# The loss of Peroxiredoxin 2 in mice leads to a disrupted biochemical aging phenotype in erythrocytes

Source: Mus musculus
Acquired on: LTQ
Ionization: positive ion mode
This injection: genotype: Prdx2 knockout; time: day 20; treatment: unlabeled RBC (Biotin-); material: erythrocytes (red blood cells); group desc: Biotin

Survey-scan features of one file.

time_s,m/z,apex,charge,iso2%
326,480.2,3.0e4,-,-
326,600.2,2.6e4,-,-
326,617.5,2.3e4,-,-
326,506.3,2.1e4,-,-
326,779.7,2.0e4,-,-
326,544.2,2.0e4,-,-
326,739.5,1.7e4,-,-
326,809.0,1.7e4,-,-
326,611.1,1.3e4,-,-
327,813.4,6.2e4,-,-
327,363.0,6.1e4,-,-
327,740.1,4.8e4,-,-
327,343.2,4.7e4,-,-
327,468.1,4.2e4,-,-
327,860.4,4.2e4,-,-
327,623.3,4.0e4,-,-
327,854.5,3.5e4,1,-
327,647.0,3.3e4,-,-
327,535.7,2.9e4,-,-
327,461.3,2.7e4,-,-
327,501.4,2.6e4,-,-
327,827.8,2.3e4,-,-
327,904.5,2.1e4,-,-
327,543.4,1.9e4,-,-
327,761.9,1.9e4,-,-
327,898.5,1.6e4,-,-
327,134.3,1.5e4,-,-
327,513.3,1.4e4,-,-
327,924.1,1.3e4,-,-
327,766.5,6.7e4,1,-
327,810.5,6.6e4,-,-
327,328.1,6.5e4,-,-
327,723.4,5.5e4,-,-
327,427.2,5.3e4,-,-
327,299.2,5.1e4,-,-
327,549.4,5.0e4,-,-
327,317.3,4.5e4,-,-
327,283.2,4.3e4,-,-
327,437.1,3.4e4,-,-
327,801.6,3.2e4,-,-
